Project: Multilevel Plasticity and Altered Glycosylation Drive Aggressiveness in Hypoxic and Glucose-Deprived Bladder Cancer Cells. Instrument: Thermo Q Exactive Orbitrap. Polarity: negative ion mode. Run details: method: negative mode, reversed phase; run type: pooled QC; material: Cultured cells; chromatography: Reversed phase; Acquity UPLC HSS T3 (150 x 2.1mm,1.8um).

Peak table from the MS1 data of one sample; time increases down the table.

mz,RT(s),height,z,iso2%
173.957,413,5.6e4,-,-
247.873,414,2.3e5,-,-
303.913,414,1.3e5,-,-
405.865,414,7.9e4,-,-
171.066,414,7.1e4,-,-
241.218,414,6.5e4,-,-
277.915,414,6.4e4,-,-
344.958,414,5.3e4,-,-
356.977,414,5.1e4,-,-
280.906,414,4.8e4,-,-
239.914,416,1.6e5,-,-
227.083,416,1.3e5,-,-
454.822,416,7.7e4,-,-
334.866,416,7.4e4,-,-
353.871,416,6.4e4,-,-
101.060,416,6.1e4,-,-
324.880,416,5.2e4,-,-
338.920,417,1.3e5,-,-
225.150,417,1.1e5,-,-
418.896,417,1.0e5,-,-
440.817,417,9.7e4,-,-
451.862,417,5.7e4,-,-
217.098,418,2.6e5,-,-
267.092,418,8.9e4,-,-
189.849,418,7.3e4,-,-
325.834,418,7.3e4,-,-
384.848,418,6.0e4,-,-
444.334,420,5.5e5,-,-
144.102,420,1.9e5,-,-
241.181,420,1.1e5,-,-
590.265,420,9.4e4,-,-
188.093,421,1.6e5,-,-
75.008,421,6.8e4,-,-
387.878,421,5.9e4,-,-
241.145,421,5.5e4,-,-
253.145,421,5.1e4,-,-
459.204,422,3.6e5,1,-
257.920,422,1.4e5,-,-
174.964,422,1.1e5,-,-
257.213,422,8.0e4,-,-
342.824,422,6.3e4,-,-
329.845,422,5.7e4,-,-
233.809,422,5.0e4,-,-
112.978,422,4.6e4,-,-
227.166,423,8.3e4,-,-
92.919,423,6.9e4,-,-
317.832,423,6.1e4,-,-
163.872,423,5.3e4,-,-
187.792,423,5.3e4,-,-
502.861,423,5.0e4,-,-
294.887,425,2.4e5,-,-
208.961,425,2.1e5,-,-
214.865,425,7.3e4,-,-
172.142,425,6.7e4,-,-
204.967,425,5.6e4,-,-
174.948,426,1.4e5,-,-
226.971,426,1.3e5,-,-
187.852,426,1.2e5,-,-
378.846,426,6.8e4,-,-
311.859,426,6.0e4,-,-
309.861,427,1.5e5,-,-
476.280,427,1.3e5,-,-
165.040,427,6.6e4,-,-
246.887,429,1.1e5,-,-
214.872,429,8.1e4,-,-
112.989,429,6.5e4,-,-
187.929,429,6.3e4,-,-
199.850,430,5.4e5,-,-
152.902,430,2.3e5,-,-
564.332,430,1.7e5,-,-
214.898,430,1.2e5,-,-
296.884,430,8.9e4,-,-
208.872,430,8.4e4,-,-
150.915,430,7.8e4,-,-
356.926,430,6.5e4,-,-
189.851,430,6.5e4,-,-
194.956,430,6.1e4,-,-
220.853,431,2.1e5,-,-
278.908,431,9.7e4,-,-
142.868,431,8.3e4,-,-
189.849,431,8.0e4,-,-
173.831,431,5.3e4,-,-
169.887,431,4.5e4,-,-
281.249,433,4.9e5,-,-
612.333,433,4.1e5,-,-
470.350,433,3.5e5,-,-
243.197,433,2.5e5,-,-
176.960,433,1.8e5,-,-
187.845,433,1.5e5,-,-
265.852,433,1.1e5,-,-
144.102,433,8.7e4,-,-
164.874,433,8.5e4,-,-
293.177,433,7.8e4,-,-
182.885,433,7.3e4,-,-
227.202,433,6.7e4,-,-
120.898,433,5.3e4,-,-
212.864,434,3.9e5,-,-
285.208,434,8.6e4,-,-
502.860,434,4.6e4,-,-
134.046,434,4.4e4,-,-
195.855,435,4.5e5,-,-
174.949,435,1.3e5,-,-
187.854,435,1.2e5,-,-
165.939,435,1.0e5,-,-
219.176,435,1.0e5,-,-
149.887,435,9.0e4,-,-
191.843,435,8.0e4,-,-
356.977,435,5.3e4,-,-
259.934,437,2.1e5,-,-
222.851,437,1.5e5,-,-
192.950,437,9.5e4,-,-
229.181,437,7.5e4,-,-
233.809,437,5.2e4,-,-
293.140,438,3.3e5,-,-
393.251,438,3.0e5,-,-
389.893,438,8.6e4,-,-
157.023,438,7.8e4,-,-
269.213,438,6.0e4,-,-
353.895,438,5.9e4,-,-
160.982,438,5.7e4,-,-
280.906,438,5.4e4,-,-
197.852,439,5.4e5,-,-
214.862,439,1.1e5,-,-
476.280,439,1.1e5,-,-
191.862,439,6.5e4,-,-
173.957,439,6.0e4,-,-
315.255,441,8.5e4,-,-
193.839,441,7.7e4,-,-
137.035,441,6.9e4,-,-
187.929,441,5.9e4,-,-
324.032,442,1.9e5,-,-
229.145,443,4.8e5,-,-
317.070,443,4.1e5,-,-
314.079,443,2.1e5,-,-
431.056,443,2.1e5,-,-
564.333,443,1.9e5,-,-
318.088,443,1.8e5,-,-
315.076,443,1.8e5,-,-
316.073,443,1.6e5,-,-
279.161,443,1.6e5,-,-
285.120,443,1.6e5,-,-
447.028,443,1.4e5,-,-
291.069,443,1.1e5,-,-
788.549,443,8.1e4,-,-
286.977,445,2.3e5,-,-
187.852,445,1.2e5,-,-
182.837,445,7.5e4,-,-
237.117,445,7.5e4,-,-
688.495,445,5.9e4,-,-
174.829,446,2.0e5,-,-
176.962,446,1.7e5,-,-
174.963,446,1.2e5,-,-
187.869,446,1.1e5,-,-
232.915,446,1.0e5,-,-
255.197,446,8.5e4,-,-
162.846,446,5.8e4,-,-
112.998,446,5.5e4,-,-
510.322,447,1.6e5,-,-
311.224,447,1.1e5,-,-
174.944,449,2.3e5,-,-
156.895,449,1.1e5,-,-
614.348,450,3.3e5,-,-
187.842,450,1.1e5,-,-
180.923,450,1.1e5,-,-
165.040,450,5.1e4,-,-
370.992,450,4.8e4,-,-
245.985,451,4.7e5,-,-
452.280,451,4.0e5,-,-
160.853,451,1.2e5,-,-
308.908,451,7.4e4,-,-
274.910,451,5.8e4,-,-
311.859,451,5.7e4,-,-
130.965,451,5.4e4,-,-
189.845,452,8.8e4,-,-
233.808,452,5.2e4,-,-
174.968,454,2.0e5,-,-
187.874,454,1.9e5,-,-
189.871,454,1.2e5,-,-
183.001,454,1.1e5,-,-
112.991,454,1.0e5,-,-
146.975,454,9.9e4,-,-
240.856,454,6.8e4,-,-
124.885,454,5.9e4,-,-
360.841,454,5.5e4,-,-
187.847,455,2.2e5,-,-
714.511,455,1.6e5,-,-
189.842,455,1.4e5,-,-
182.974,455,1.3e5,-,-
182.980,455,6.1e4,-,-
159.982,455,5.5e4,-,-
195.874,455,5.4e4,-,-
451.864,455,4.6e4,-,-
160.849,455,4.4e4,-,-
183.004,456,1.3e5,-,-
502.296,456,1.1e5,-,-
320.903,456,5.8e4,-,-
790.598,456,5.6e4,-,-
160.834,456,4.4e4,-,-
191.961,456,4.4e4,-,-
178.840,458,2.6e5,-,-
174.970,458,2.3e5,-,-
187.877,458,2.2e5,-,-
323.224,458,1.7e5,-,-
150.946,458,1.5e5,-,-
189.874,458,1.3e5,-,-
146.976,458,1.2e5,-,-
112.992,458,1.1e5,-,-
131.000,458,6.7e4,-,-
171.834,458,5.6e4,-,-
161.948,458,5.0e4,-,-
208.954,458,4.7e4,-,-
132.876,458,4.7e4,-,-
146.923,458,4.4e4,-,-
132.995,458,4.3e4,-,-
172.830,459,4.7e5,1,-
146.955,459,1.3e5,-,-
112.978,459,1.2e5,-,-
221.843,459,1.2e5,-,-
174.964,459,1.1e5,-,-
452.316,459,8.5e4,-,-
146.971,459,6.6e4,-,-
193.959,459,4.9e4,-,-
146.024,460,5.8e4,-,-
192.929,460,5.1e4,-,-
257.213,462,6.7e4,-,-
280.906,462,5.5e4,-,-
181.917,463,5.1e5,-,-
271.229,463,4.6e5,1,-
315.834,463,9.1e4,-,-
317.831,463,8.1e4,-,-
762.569,463,6.3e4,-,-
79.956,463,6.0e4,-,-
178.920,463,4.1e4,-,-
168.920,464,5.8e4,-,-
157.863,464,4.4e4,-,-
180.840,466,3.5e5,-,-
138.859,466,1.2e5,-,-
311.877,466,9.5e4,-,-
176.826,466,8.0e4,-,-
124.885,466,4.1e4,-,-
764.525,467,7.4e4,-,-
502.296,467,7.3e4,-,-
356.926,467,7.0e4,-,-
283.265,468,5.7e5,1,-
178.843,468,4.7e5,-,-
472.366,468,4.5e5,1,-
722.517,468,2.8e5,-,-
144.102,468,1.0e5,-,-
406.950,468,5.4e4,-,-
877.528,468,4.8e4,-,-
158.846,470,4.2e5,-,-
557.323,470,3.7e5,1,-
670.291,470,1.2e5,-,-
532.300,470,9.2e4,-,-
530.304,471,2.8e5,-,-
166.833,471,2.3e5,-,-
608.321,471,8.2e4,-,-
226.909,471,7.7e4,-,-
590.349,471,7.2e4,-,-
715.514,471,6.4e4,-,-
762.510,471,5.3e4,-,-
75.008,472,5.5e4,-,-
160.835,472,5.2e4,-,-
221.082,472,5.2e4,-,-
167.937,472,5.1e4,-,-
272.960,472,5.0e4,-,-
257.213,474,8.7e4,-,-
181.853,474,5.9e4,-,-
146.944,474,4.7e4,-,-
315.114,475,6.2e4,-,-
293.180,475,5.3e4,-,-
274.910,475,4.9e4,-,-
327.922,475,4.8e4,-,-
226.998,475,4.2e4,-,-
127.039,475,4.1e4,-,-
746.516,476,1.0e5,1,-
749.533,476,6.3e4,-,-
387.878,476,4.9e4,-,-
583.339,478,2.1e5,-,-
163.839,478,1.8e5,-,-
556.319,478,1.5e5,-,-
295.229,479,2.4e5,-,-
162.832,479,5.1e4,-,-
174.894,479,4.9e4,-,-
276.925,479,3.9e4,-,-
861.554,480,6.2e4,-,-
117.020,480,5.9e4,-,-
215.869,480,4.5e4,-,-
451.153,482,1.4e5,-,-
182.982,482,8.9e4,-,-
478.332,483,2.0e5,1,-
723.520,483,1.4e5,1,-
748.530,483,1.3e5,-,-
146.970,483,6.4e4,-,-
192.929,483,5.8e4,-,-
160.849,483,4.8e4,-,-
204.967,483,4.1e4,-,-
129.091,483,3.6e4,-,-
243.161,484,1.8e5,-,-
338.896,484,1.0e5,-,-
750.585,484,8.6e4,-,-
311.224,484,5.9e4,-,-
219.051,484,4.0e4,-,-
528.311,486,3.1e5,-,-
185.155,486,1.9e5,-,-
315.114,486,1.7e5,-,-
182.921,486,8.1e4,-,-
193.950,486,5.0e4,-,-
310.932,487,7.6e4,-,-
700.531,487,5.0e4,-,-
243.197,488,1.5e5,-,-
126.904,488,5.4e4,-,-
185.082,488,4.8e4,-,-
182.980,490,9.4e4,-,-
272.232,490,6.6e4,-,-
583.338,491,3.3e5,1,-
556.319,491,2.4e5,1,-
634.336,491,8.4e4,-,-
696.307,491,7.1e4,-,-
122.032,491,4.8e4,-,-
187.873,491,3.8e4,-,-
281.249,491,3.3e4,-,-
343.229,492,2.9e5,-,-
287.082,492,4.3e4,-,-
526.353,494,4.0e5,1,-
125.883,494,1.3e5,-,-
743.546,494,1.0e5,1,-
127.880,494,9.7e4,-,-
740.528,494,6.4e4,-,-
257.213,494,5.5e4,-,-
209.834,494,5.1e4,-,-
191.843,494,3.6e4,-,-
319.229,495,3.0e5,1,-
749.581,495,2.3e5,-,-
716.526,495,1.6e5,1,-
173.885,495,4.3e4,-,-
313.080,495,4.2e4,-,-
934.538,495,3.9e4,-,-
263.877,495,3.9e4,-,-
171.871,496,1.2e5,-,-
247.171,496,8.0e4,-,-
183.102,496,5.7e4,-,-
215.869,496,4.9e4,-,-
255.823,497,3.2e5,-,-
161.842,497,2.8e5,-,-
257.820,497,2.7e5,-,-
197.808,497,1.4e5,-,-
207.837,497,1.3e5,-,-
117.020,497,4.8e4,-,-
295.131,499,3.6e5,-,-
524.338,499,3.3e5,1,-
259.817,499,9.4e4,-,-
130.050,499,5.0e4,-,-
249.905,499,4.7e4,-,-
174.894,499,4.3e4,-,-
327.922,499,3.6e4,-,-
112.953,499,3.5e4,-,-
195.811,500,1.2e5,-,-
199.805,500,8.2e4,-,-
161.884,500,3.9e4,-,-
174.964,503,7.5e4,-,-
146.971,503,7.1e4,-,-
280.984,503,5.2e4,-,-
156.030,503,4.1e4,-,-
310.903,503,3.5e4,-,-
101.060,503,3.5e4,-,-
119.018,503,3.2e4,-,-
127.039,503,3.2e4,-,-
175.018,504,4.0e4,-,-
169.874,506,2.1e5,-,-
159.845,506,2.0e5,-,-
291.161,506,8.3e4,-,-
209.871,506,8.2e4,-,-
311.224,506,6.3e4,-,-
193.959,506,4.5e4,-,-
700.531,506,4.1e4,-,-
187.134,506,3.4e4,-,-
462.301,507,2.8e5,1,-
345.245,507,2.6e5,-,-
474.965,507,8.4e4,-,-
114.001,507,6.6e4,-,-
274.910,507,4.4e4,-,-
264.881,507,3.9e4,-,-
203.005,507,3.6e4,-,-
277.145,508,5.2e5,-,-
129.975,508,4.0e5,-,-
343.171,508,1.0e5,-,-
174.950,508,7.2e4,-,-
210.984,508,4.7e4,-,-
249.154,508,4.7e4,-,-
257.177,508,3.8e4,-,-
229.998,510,1.1e5,-,-
321.245,510,5.4e4,-,-
200.905,510,5.3e4,-,-
422.885,510,3.8e4,-,-
173.926,511,1.6e5,-,-
117.020,511,6.4e4,-,-
829.582,511,4.5e4,-,-
211.098,511,3.7e4,-,-
235.171,512,1.2e5,-,-
